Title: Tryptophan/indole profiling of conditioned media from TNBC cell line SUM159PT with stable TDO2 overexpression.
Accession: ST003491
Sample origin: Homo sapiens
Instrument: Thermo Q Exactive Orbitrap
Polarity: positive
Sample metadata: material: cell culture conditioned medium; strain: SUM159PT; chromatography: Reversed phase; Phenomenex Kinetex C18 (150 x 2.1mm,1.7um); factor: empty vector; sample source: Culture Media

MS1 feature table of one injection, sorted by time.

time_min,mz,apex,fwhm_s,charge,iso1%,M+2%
3.70,138.906,1.9e4,5,-,-,-
3.70,140.903,1.3e4,5,-,-,-
3.70,179.933,8.2e3,4,-,-,-
3.70,181.930,7.3e3,5,-,-,-
3.71,80.948,2.6e5,5,-,-,-
3.71,121.974,6.5e4,4,-,-,-
3.71,206.894,3.5e4,2,-,-,-
3.71,199.990,2.8e4,2,-,-,-
3.71,165.925,2.7e4,2,-,-,-
3.71,135.003,2.5e4,2,-,-,-
3.71,208.891,2.3e4,2,-,-,-
3.71,123.971,2.1e4,4,-,-,-
3.71,239.118,1.9e4,43,1,16,-
3.71,274.881,1.4e4,2,-,-,-
3.71,150.932,1.2e4,2,-,-,-
3.71,185.115,1.2e4,8,-,-,-
3.71,194.154,1.1e4,48,-,-,-
3.71,223.884,1.1e4,2,-,-,-
3.71,98.919,1.0e4,3,-,-,-
3.71,231.928,9.7e3,2,-,-,-
3.71,189.962,9.2e3,2,-,-,-
3.71,316.848,9.2e3,2,-,-,-
3.71,276.878,9.1e3,2,-,-,-
3.71,206.952,8.2e3,2,-,-,-
3.71,250.177,7.9e3,13,-,-,-
3.71,198.862,7.5e3,5,-,-,-
3.71,784.575,7.2e3,2,-,-,-
3.71,132.987,7.2e3,2,-,-,-
3.71,281.165,7.1e3,12,-,-,-
3.71,291.871,6.5e3,3,-,-,-
3.71,225.881,6.2e3,5,-,-,-
3.71,190.902,5.8e3,4,-,-,-
3.71,400.827,5.8e3,2,-,-,-
3.71,293.868,5.6e3,2,-,-,-
3.71,281.842,5.6e3,2,-,-,-
3.71,190.020,5.6e3,2,-,-,-
3.71,334.836,5.5e3,2,-,-,-
3.71,306.819,5.4e3,2,-,-,-
3.71,65.019,5.4e3,4,-,-,-
3.71,264.852,4.8e3,2,-,-,-
3.71,261.130,4.7e3,4,-,-,-
3.71,266.849,4.5e3,2,-,-,-
3.71,332.839,4.4e3,2,-,-,-
3.71,867.543,4.0e3,9,-,-,-
3.71,224.865,3.9e3,2,-,-,-
3.71,443.334,3.8e3,2,-,-,-
3.71,210.888,3.8e3,2,-,-,-
3.71,340.357,3.2e3,3,-,-,-
3.71,318.845,3.2e3,3,-,-,-
3.71,208.949,3.2e3,4,-,-,-
3.71,158.964,4.1e5,2,-,-,-
3.71,74.096,3.8e5,3,1,4,-
3.71,216.922,2.5e5,3,1,3,34
3.71,132.003,1.8e5,3,-,-,-
3.71,89.068,1.7e5,5,1,4,-
3.71,124.087,1.6e5,7,1,8,-
3.71,107.967,1.4e5,3,-,-,-
3.71,294.939,1.3e5,2,-,-,-
3.71,362.926,1.1e5,2,-,-,-
3.71,242.925,1.1e5,2,-,-,-
3.71,243.941,1.1e5,2,-,-,-
3.71,148.993,7.3e4,2,-,-,-
3.71,430.913,6.8e4,2,-,-,-
3.71,352.897,5.6e4,2,-,-,-
3.71,175.954,5.2e4,2,-,-,-
3.71,148.935,4.6e4,2,-,-,-
3.71,69.045,4.6e4,3,-,-,-
3.71,284.910,4.6e4,3,-,-,-
3.71,232.896,4.4e4,2,-,-,-
3.71,247.166,4.3e4,2,1,10,-
3.71,420.884,3.8e4,2,-,-,-
3.71,96.922,3.8e4,2,-,-,-
3.71,106.950,3.5e4,2,-,-,-
3.71,174.938,3.3e4,2,-,-,-
3.71,103.955,2.9e4,2,-,-,-
3.71,118.122,2.8e4,2,-,-,-
3.71,184.889,2.7e4,2,-,-,-
3.71,203.933,2.6e4,2,-,-,-
3.71,210.977,2.3e4,2,-,-,-
3.71,233.913,2.3e4,2,-,-,-
3.71,756.550,2.3e4,3,1,41,-
3.71,88.112,2.0e4,3,-,-,-
3.71,162.907,1.9e4,3,-,-,-
3.71,447.903,1.9e4,2,-,-,-
3.71,130.159,1.8e4,2,-,-,-
3.71,342.868,1.7e4,2,-,-,-
3.71,301.900,1.7e4,2,-,-,-
3.71,270.977,1.7e4,2,-,-,-
3.71,354.894,1.7e4,2,-,-,-
3.71,153.138,1.6e4,2,-,-,-
3.71,88.076,1.6e4,5,-,-,-
3.71,369.887,1.6e4,2,-,-,-
3.71,286.906,1.5e4,2,-,-,-
3.71,368.871,1.4e4,2,-,-,-
3.71,809.585,1.4e4,2,-,-,-
3.71,410.856,1.4e4,2,-,-,-
3.71,252.876,1.3e4,2,-,-,-
3.71,878.492,1.2e4,2,1,54,-
3.71,854.493,1.2e4,2,1,43,-
3.71,88.068,1.1e4,4,-,-,-
3.71,850.553,9.9e3,2,1,55,-
3.71,344.865,9.4e3,2,-,-,-
3.71,300.884,8.4e3,2,-,-,-
3.71,412.852,8.4e3,2,-,-,-
3.71,900.475,8.3e3,2,-,-,-
3.71,194.117,7.8e3,2,-,-,-
3.71,833.514,7.6e3,2,1,46,-
3.71,824.535,7.5e3,2,-,-,-
3.71,258.889,7.5e3,2,-,-,-
3.71,832.581,7.3e3,2,-,-,-
3.71,235.910,7.2e3,3,-,-,-
3.71,167.922,6.8e3,2,-,-,-
3.71,830.494,6.7e3,2,-,-,-
3.71,876.569,6.5e3,2,-,-,-
3.71,877.478,6.5e3,2,-,-,-
3.71,790.535,6.2e3,2,-,-,-
3.71,260.931,6.1e3,2,-,-,-
3.71,918.539,5.9e3,2,-,-,-
3.71,116.107,5.8e3,2,-,-,-
3.71,876.476,5.8e3,2,-,-,-
3.71,150.128,5.8e3,2,-,-,-
3.71,200.949,5.7e3,2,-,-,-
3.71,303.897,5.5e3,2,-,-,-
3.71,233.149,5.2e3,2,-,-,-
3.71,90.091,5.1e3,2,-,-,-
3.71,111.092,4.8e3,2,-,-,-
3.71,852.476,4.8e3,2,-,-,-
3.71,112.896,4.5e3,2,-,-,-
3.71,220.865,4.4e3,2,-,-,-
3.71,125.082,4.1e3,4,-,-,-
3.71,213.141,4.0e3,2,-,-,-
3.71,181.899,3.8e3,3,-,-,-
3.71,141.102,3.8e3,4,-,-,-
3.71,247.884,3.5e3,2,-,-,-
3.71,184.133,3.3e3,2,-,-,-
3.71,115.086,3.2e3,4,-,-,-
3.71,798.539,3.1e3,3,-,-,-
3.72,100.112,3.1e5,2,-,-,-
3.72,117.138,1.3e5,1,-,-,-
3.72,173.201,9.4e4,2,-,-,-
3.72,93.602,7.3e4,2,-,-,-
3.72,128.143,2.5e4,1,-,-,-
3.72,171.185,2.3e4,2,-,-,-
3.72,249.914,1.9e4,1,-,-,-
3.72,86.096,1.4e4,3,-,-,-
3.72,277.910,1.3e4,1,-,-,-
3.72,190.957,6.7e3,2,-,-,-
3.73,81.520,1.6e5,1,-,-,-
3.74,314.943,1.1e5,2,-,-,-
3.74,169.046,5.1e4,1,-,-,-
3.74,334.910,2.0e5,2,-,-,-
3.74,152.047,1.3e5,3,-,-,-
3.74,333.913,8.6e4,3,-,-,-
3.75,355.876,4.3e4,1,-,-,-
3.76,114.558,5.7e5,3,-,-,-
3.76,312.942,5.4e5,4,-,-,-
3.76,174.999,4.7e5,2,-,-,-
3.76,188.978,4.4e5,5,-,-,-
3.76,113.518,4.3e5,2,-,-,-
3.76,134.530,4.3e5,5,-,-,-
3.76,100.011,4.1e5,9,-,-,-
3.76,204.020,3.8e5,3,-,-,-
3.76,327.918,3.6e5,3,-,-,-
3.76,143.959,3.5e5,3,-,-,-
3.76,219.032,3.3e5,3,-,-,-
3.76,331.912,3.2e5,3,-,-,-
3.76,91.008,2.9e5,2,-,-,-
3.76,134.032,2.7e5,2,-,-,-
3.76,227.009,2.5e5,5,-,-,-
3.76,431.719,2.4e5,2,-,-,-
3.76,184.017,2.1e5,5,-,-,-
3.76,340.905,2.1e5,2,-,-,-
3.76,182.011,2.0e5,4,-,-,-
3.76,289.888,2.0e5,3,-,-,-
3.76,145.954,1.9e5,3,-,-,-
3.76,338.906,1.8e5,4,-,-,-
3.76,70.991,1.8e5,1,-,-,-
3.76,130.035,1.8e5,3,-,-,-
3.76,354.931,1.7e5,7,-,-,-
3.76,230.005,1.7e5,6,-,-,-
3.76,219.975,1.6e5,5,-,-,-
3.76,178.006,1.5e5,2,-,-,-
3.76,173.067,1.5e5,2,-,-,-
3.76,153.033,1.5e5,3,-,-,-
3.76,296.965,1.2e5,4,-,-,-
3.76,286.891,1.1e5,4,-,-,-
3.76,213.011,5.8e5,4,-,-,-
3.76,102.509,5.8e5,6,-,-,-
3.76,326.919,5.6e5,4,-,-,-
3.76,192.976,5.6e5,13,-,-,-
3.76,161.995,5.4e5,5,-,-,-
3.76,171.984,5.2e5,4,-,-,-
3.76,420.763,5.0e5,4,-,-,-
3.76,174.957,5.0e5,12,-,-,-
3.76,217.979,4.8e5,12,-,-,-
3.76,329.918,4.5e5,4,-,-,-
3.76,455.718,4.4e5,4,1,33,-
3.76,443.718,4.2e5,5,1,39,-
3.76,137.998,3.9e5,4,-,-,-
3.76,408.257,3.8e5,4,2,36,-
